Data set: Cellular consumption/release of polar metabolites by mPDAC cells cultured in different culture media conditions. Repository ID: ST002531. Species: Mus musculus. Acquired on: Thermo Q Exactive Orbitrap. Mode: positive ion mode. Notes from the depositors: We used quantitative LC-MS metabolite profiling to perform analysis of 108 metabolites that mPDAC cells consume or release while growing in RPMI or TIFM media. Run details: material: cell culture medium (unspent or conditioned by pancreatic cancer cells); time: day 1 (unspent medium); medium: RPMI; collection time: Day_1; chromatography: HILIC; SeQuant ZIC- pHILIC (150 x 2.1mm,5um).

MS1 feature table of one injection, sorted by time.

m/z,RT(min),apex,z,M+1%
161.096,0.12,7.8e4,-,-
124.087,0.22,5.9e5,-,-
147.081,0.31,6.2e4,-,-
98.072,0.57,8.9e4,-,-
185.202,0.71,4.7e4,-,-
195.123,0.83,9.1e4,-,-
355.341,1.36,6.9e4,-,-
171.186,1.44,7.7e4,-,-
146.981,1.56,2.7e5,-,-
86.097,1.56,2.1e5,-,-
144.983,1.58,6.4e5,-,-
682.363,1.78,2.6e5,-,-
647.460,1.80,4.9e5,-,-
896.412,1.80,4.5e5,-,-
792.628,1.80,4.0e5,-,-
846.684,1.80,3.3e5,-,-
848.699,1.80,3.2e5,-,-
72.814,1.82,5.8e5,-,-
646.662,1.82,5.1e5,-,-
72.700,1.82,4.9e5,-,-
436.310,1.82,4.5e5,-,-
806.570,1.82,4.4e5,-,-
689.611,1.82,4.1e5,-,-
668.638,1.82,3.6e5,-,-
371.317,1.82,3.5e5,-,-
90.187,1.82,3.0e5,-,-
893.690,1.82,3.0e5,-,-
75.608,1.84,6.0e5,-,-
806.663,1.84,5.5e5,-,-
560.417,1.84,5.2e5,-,-
804.678,1.84,4.8e5,-,-
762.592,1.84,4.6e5,-,-
610.185,1.84,4.5e5,-,-
464.403,1.84,3.8e5,-,-
644.647,1.84,3.8e5,-,-
190.050,1.84,3.6e5,-,-
542.208,1.84,3.5e5,-,-
82.625,1.84,3.5e5,-,-
674.463,1.84,3.4e5,-,-
480.335,1.84,3.1e5,-,-
173.116,1.84,2.6e5,-,-
515.415,1.86,5.7e5,-,-
447.348,1.86,5.3e5,-,-
858.771,1.86,5.1e5,-,-
758.570,1.86,5.0e5,-,-
795.773,1.86,5.0e5,-,-
837.620,1.86,4.7e5,-,-
676.699,1.86,4.7e5,-,-
86.626,1.86,4.3e5,-,-
245.196,1.86,4.3e5,-,-
88.631,1.86,4.1e5,-,-
91.969,1.86,4.0e5,-,-
209.154,1.86,3.6e5,-,-
648.466,1.86,3.4e5,-,-
75.607,1.86,3.4e5,-,-
70.924,1.86,3.4e5,-,-
667.883,1.86,3.2e5,-,-
167.034,1.86,3.1e5,-,-
104.427,1.86,3.1e5,-,-
206.138,1.86,2.8e5,-,-
205.923,1.86,2.5e5,-,-
430.390,1.88,6.5e5,-,-
91.407,1.88,5.6e5,-,-
908.259,1.88,5.5e5,-,-
433.332,1.88,5.4e5,-,-
643.635,1.88,5.3e5,-,-
656.583,1.88,5.2e5,-,-
70.925,1.88,4.7e5,-,-
294.448,1.88,4.7e5,-,-
250.890,1.88,4.6e5,-,-
88.518,1.88,3.8e5,-,-
188.500,1.88,3.6e5,-,-
206.313,1.88,3.4e5,-,-
88.810,1.88,3.3e5,-,-
97.533,1.88,3.3e5,-,-
320.606,1.88,3.0e5,-,-
125.920,1.88,3.0e5,-,-
87.298,1.88,2.9e5,-,-
162.562,1.88,2.9e5,-,-
335.116,1.90,6.6e5,-,-
553.974,1.90,6.3e5,-,-
388.343,1.90,6.2e5,-,-
88.519,1.90,6.0e5,-,-
458.323,1.90,5.8e5,-,-
907.261,1.90,5.1e5,-,-
668.913,1.90,4.8e5,-,-
92.482,1.90,4.8e5,-,-
408.369,1.90,4.8e5,-,-
729.589,1.90,4.7e5,-,-
88.741,1.90,4.6e5,-,-
753.789,1.90,4.6e5,-,-
221.040,1.90,4.2e5,-,-
752.635,1.90,4.2e5,-,-
469.809,1.90,4.1e5,-,-
79.622,1.90,4.0e5,-,-
197.556,1.90,3.9e5,-,-
192.272,1.90,3.9e5,-,-
168.776,1.90,3.9e5,-,-
384.584,1.90,3.8e5,-,-
91.519,1.90,3.8e5,-,-
165.625,1.90,3.7e5,-,-
411.561,1.90,3.7e5,-,-
586.861,1.90,3.5e5,-,-
206.678,1.90,3.4e5,-,-
81.207,1.90,3.4e5,-,-
85.261,1.90,3.3e5,-,-
94.785,1.90,3.2e5,-,-
119.329,1.90,3.1e5,-,-
119.963,1.90,3.0e5,-,-
115.618,1.90,3.0e5,-,-
155.739,1.90,2.7e5,-,-
526.433,1.92,6.6e5,-,-
523.457,1.92,5.9e5,-,-
516.391,1.92,5.2e5,-,-
341.306,1.92,5.0e5,-,-
819.676,1.92,4.6e5,-,-
92.079,1.92,4.6e5,-,-
216.327,1.92,4.6e5,-,-
753.778,1.92,4.5e5,-,-
604.443,1.92,4.4e5,-,-
802.663,1.92,4.3e5,-,-
79.510,1.92,4.3e5,-,-
79.288,1.92,4.3e5,-,-
670.469,1.92,4.2e5,-,-
707.599,1.92,4.2e5,-,-
570.458,1.92,4.0e5,-,-
386.327,1.92,4.0e5,-,-
206.175,1.92,3.8e5,-,-
188.445,1.92,3.8e5,-,-
449.186,1.92,3.7e5,-,-
264.963,1.92,3.7e5,-,-
232.649,1.92,3.6e5,-,-
455.416,1.92,3.5e5,-,-
766.642,1.92,3.4e5,-,-
116.034,1.92,3.4e5,-,-
301.950,1.92,3.3e5,-,-
136.105,1.92,3.2e5,-,-
90.412,1.92,3.0e5,-,-
86.850,1.92,3.0e5,-,-
144.157,1.92,2.9e5,-,-
399.251,1.94,6.3e5,-,-
424.364,1.94,6.3e5,-,-
728.586,1.94,6.1e5,-,-
356.288,1.94,5.5e5,-,-
865.302,1.94,5.3e5,-,-
523.468,1.94,5.2e5,-,-
424.008,1.94,5.2e5,-,-
149.024,1.94,4.8e5,-,-
486.421,1.94,4.5e5,-,-
925.742,1.94,4.5e5,-,-
167.100,1.94,4.2e5,-,-
360.180,1.94,4.1e5,-,-
256.783,1.94,4.0e5,-,-
784.722,1.94,4.0e5,-,-
98.856,1.94,4.0e5,-,-
746.598,1.94,3.9e5,-,-
128.709,1.94,3.5e5,-,-
158.611,1.94,3.4e5,-,-
99.431,1.94,3.1e5,-,-
88.855,1.94,2.8e5,-,-
894.701,1.96,6.2e5,-,-
809.589,1.96,4.9e5,-,-
784.584,1.96,4.8e5,-,-
91.297,1.96,4.3e5,-,-
341.050,1.96,4.2e5,-,-
107.608,1.96,3.8e5,-,-
711.575,1.96,3.8e5,-,-
184.731,1.96,3.7e5,-,-
88.810,1.96,3.5e5,-,-
271.361,1.96,3.3e5,-,-
116.017,1.96,3.2e5,-,-
357.301,1.98,6.4e5,-,-
98.861,1.98,3.8e5,-,-
175.095,1.98,3.8e5,-,-
133.074,1.98,3.1e5,-,-
237.908,1.98,3.0e5,-,-
289.274,1.98,2.8e5,-,-
121.251,1.98,2.5e5,-,-
106.000,1.98,2.5e5,-,-
439.421,2.00,6.1e5,-,-
356.353,2.00,5.3e5,-,-
468.391,2.00,4.9e5,-,-
316.285,2.00,4.8e5,-,-
319.285,2.00,4.6e5,-,-
294.445,2.00,3.9e5,-,-
312.403,2.00,3.7e5,-,-
813.682,2.00,3.3e5,-,-
211.764,2.00,3.0e5,-,-
672.560,2.02,5.5e5,-,-
427.304,2.02,5.3e5,-,-
275.259,2.02,5.0e5,-,-
350.418,2.02,4.9e5,-,-
672.669,2.02,4.4e5,-,-
271.423,2.02,3.4e5,-,-
395.815,2.02,3.3e5,-,-
149.337,2.02,3.2e5,-,-
85.222,2.02,3.0e5,-,-
473.265,2.02,2.9e5,-,-
551.503,2.02,2.7e5,-,-
676.554,2.02,2.7e5,-,-
373.311,2.04,5.3e5,-,-
568.341,2.04,5.1e5,-,-
469.814,2.04,3.5e5,-,-
572.372,2.04,3.0e5,-,-
449.350,2.05,5.2e5,-,-
662.517,2.05,4.0e5,-,-
159.516,2.05,4.0e5,-,-
701.592,2.05,3.7e5,-,-
146.713,2.05,3.1e5,-,-
287.220,2.05,2.8e5,-,-
546.358,2.07,6.2e5,-,-
288.254,2.07,6.1e5,-,-
570.357,2.07,5.4e5,-,-
330.264,2.07,4.6e5,-,-
178.123,2.07,4.5e5,-,-
734.622,2.07,3.9e5,-,-
345.264,2.07,3.4e5,-,-
713.544,2.07,2.6e5,-,-
98.850,2.07,1.9e5,-,-
638.299,2.09,6.7e5,-,-
320.317,2.09,6.3e5,-,-
297.243,2.11,6.6e5,-,-
451.289,2.11,5.7e5,-,-
295.227,2.11,5.1e5,-,-
296.171,2.11,3.4e5,-,-
650.540,2.11,3.0e5,-,-
693.536,2.11,2.5e5,-,-
135.081,2.13,5.9e5,-,-
501.371,2.13,5.1e5,-,-
302.356,2.13,4.5e5,-,-
157.170,2.13,3.4e5,-,-
438.437,2.13,3.3e5,-,-
907.260,2.13,3.3e5,-,-
397.294,2.13,2.7e5,-,-
376.176,2.13,2.7e5,-,-
340.197,2.13,2.0e5,-,-
303.290,2.13,1.9e5,-,-
121.901,2.13,1.6e5,-,-
335.222,2.15,4.2e5,-,-
318.243,2.15,3.6e5,-,-
399.358,2.15,3.5e5,-,-
436.198,2.15,2.7e5,-,-
76.508,2.15,2.2e5,-,-
724.509,2.15,1.9e5,-,-
453.288,2.17,6.5e5,-,-
790.548,2.17,6.1e5,1,64
159.081,2.17,5.6e5,-,-
366.228,2.17,4.9e5,-,-
548.444,2.17,3.3e5,-,-
510.357,2.17,3.0e5,-,-
797.537,2.17,3.0e5,-,-
266.197,2.17,2.9e5,-,-
817.584,2.17,2.9e5,-,-
190.050,2.17,2.8e5,-,-
547.360,2.17,2.3e5,-,-
261.108,2.17,2.0e5,-,-
530.263,2.17,1.7e5,-,-
252.181,2.19,3.0e5,-,-
279.233,2.19,2.3e5,-,-
669.548,2.19,2.2e5,-,-
224.337,2.19,1.7e5,-,-
91.521,2.19,1.6e5,-,-
818.580,2.21,4.8e5,-,-
344.244,2.21,2.7e5,-,-
346.259,2.21,2.6e5,-,-
339.194,2.21,2.6e5,-,-
518.406,2.21,2.4e5,-,-
336.254,2.23,3.6e5,-,-
272.186,2.23,3.3e5,-,-
479.321,2.23,2.4e5,-,-
254.160,2.23,2.4e5,-,-
82.514,2.23,2.4e5,-,-
520.422,2.23,2.0e5,-,-
282.142,2.23,1.7e5,-,-
328.234,2.25,3.5e5,-,-
482.325,2.25,2.3e5,-,-
543.409,2.25,2.1e5,-,-
272.259,2.25,2.1e5,-,-
517.332,2.25,1.9e5,-,-
238.121,2.25,1.7e5,-,-
88.743,2.25,1.6e5,-,-
360.239,2.25,1.5e5,-,-
468.310,2.27,3.1e5,-,-
264.181,2.27,1.7e5,-,-
230.248,2.29,3.3e5,-,-
348.275,2.29,3.0e5,-,-
405.415,2.29,2.4e5,-,-
267.181,2.31,4.8e5,-,-
476.308,2.31,4.2e5,-,-
371.327,2.31,3.4e5,-,-
749.593,2.31,2.2e5,-,-
183.107,2.31,1.5e5,-,-
333.207,2.33,4.4e5,-,-
360.062,2.33,4.0e5,-,-
481.320,2.33,2.6e5,-,-
638.309,2.33,2.2e5,-,-
526.432,2.33,1.1e5,-,-
357.279,2.35,2.9e5,-,-
456.447,2.35,2.9e5,-,-
146.118,2.35,1.7e5,-,-
324.130,2.35,1.7e5,-,-
244.166,2.35,1.1e5,-,-
223.155,2.37,6.3e5,-,-
314.218,2.37,4.4e5,-,-
350.233,2.37,3.3e5,-,-
266.173,2.37,2.7e5,-,-
297.185,2.37,2.6e5,-,-
198.186,2.37,2.1e5,-,-
615.575,2.37,2.0e5,-,-
353.049,2.37,2.0e5,-,-
776.622,2.37,1.5e5,-,-
293.175,2.37,1.1e5,-,-
259.155,2.39,2.5e5,-,-
874.785,2.39,2.0e5,-,-
767.534,2.39,1.2e5,-,-
415.283,2.39,1.0e5,-,-
294.192,2.41,4.4e5,-,-
224.150,2.41,2.7e5,-,-
240.181,2.41,2.6e5,-,-
327.202,2.41,2.2e5,-,-
333.145,2.41,2.1e5,-,-
740.606,2.41,1.6e5,-,-
275.165,2.41,1.3e5,-,-
368.244,2.43,4.3e5,-,-
355.189,2.43,2.5e5,-,-
384.224,2.43,1.9e5,-,-
745.560,2.43,1.8e5,-,-
219.143,2.43,1.7e5,-,-
277.165,2.43,1.4e5,-,-
467.349,2.43,1.3e5,-,-
88.810,2.43,1.2e5,-,-
508.241,2.43,1.1e5,-,-
190.144,2.45,4.7e5,-,-
227.184,2.45,2.6e5,-,-
128.107,2.45,2.1e5,-,-
141.091,2.45,1.9e5,-,-
277.180,2.45,1.5e5,-,-
298.188,2.45,1.2e5,-,-
156.139,2.47,6.1e5,-,-
230.176,2.47,5.9e5,-,-
450.271,2.47,4.1e5,-,-
362.255,2.47,3.6e5,-,-
215.128,2.47,2.7e5,-,-
496.363,2.47,2.5e5,-,-
176.129,2.47,2.0e5,-,-
159.102,2.47,1.8e5,-,-
638.287,2.47,1.7e5,-,-
167.107,2.47,1.7e5,-,-
319.227,2.47,1.7e5,-,-
312.363,2.47,1.6e5,-,-
523.466,2.47,1.3e5,-,-
453.345,2.47,1.3e5,-,-
262.144,2.47,1.2e5,-,-
298.348,2.47,1.1e5,-,-
271.451,2.47,1.1e5,-,-
398.218,2.47,9.9e4,-,-
230.139,2.49,6.3e5,-,-
218.156,2.49,4.6e5,-,-
212.165,2.49,3.7e5,-,-
384.239,2.49,3.5e5,-,-
213.113,2.49,3.4e5,-,-
193.156,2.49,3.2e5,-,-
654.439,2.49,3.1e5,-,-
455.226,2.49,3.1e5,-,-
199.149,2.49,3.0e5,-,-
340.260,2.49,2.7e5,-,-
177.091,2.49,2.6e5,-,-
179.128,2.49,2.2e5,-,-
196.155,2.49,2.2e5,-,-
382.223,2.49,2.0e5,-,-
530.424,2.49,2.0e5,-,-
351.217,2.49,1.9e5,-,-
155.107,2.49,1.8e5,-,-
177.113,2.49,1.7e5,-,-
260.150,2.49,1.7e5,-,-
250.166,2.49,1.6e5,-,-
558.454,2.49,1.5e5,-,-
248.150,2.49,1.4e5,-,-
253.155,2.49,1.2e5,-,-
132.102,2.49,1.1e5,-,-
753.781,2.49,1.1e5,-,-
260.186,2.49,1.1e5,-,-
294.447,2.49,1.0e5,-,-
280.176,2.50,4.8e5,-,-
245.139,2.50,4.6e5,-,-
216.160,2.50,4.1e5,-,-
133.086,2.50,3.5e5,-,-
135.081,2.50,3.4e5,-,-
370.259,2.50,3.1e5,-,-
400.379,2.50,3.1e5,-,-
457.241,2.50,2.7e5,-,-
218.139,2.50,2.6e5,-,-
235.171,2.50,2.6e5,-,-
185.129,2.50,2.6e5,-,-
198.149,2.50,2.5e5,-,-
205.147,2.50,2.5e5,-,-
340.197,2.50,2.4e5,-,-
232.155,2.50,2.4e5,-,-
159.575,2.50,2.2e5,-,-
195.102,2.50,2.2e5,-,-
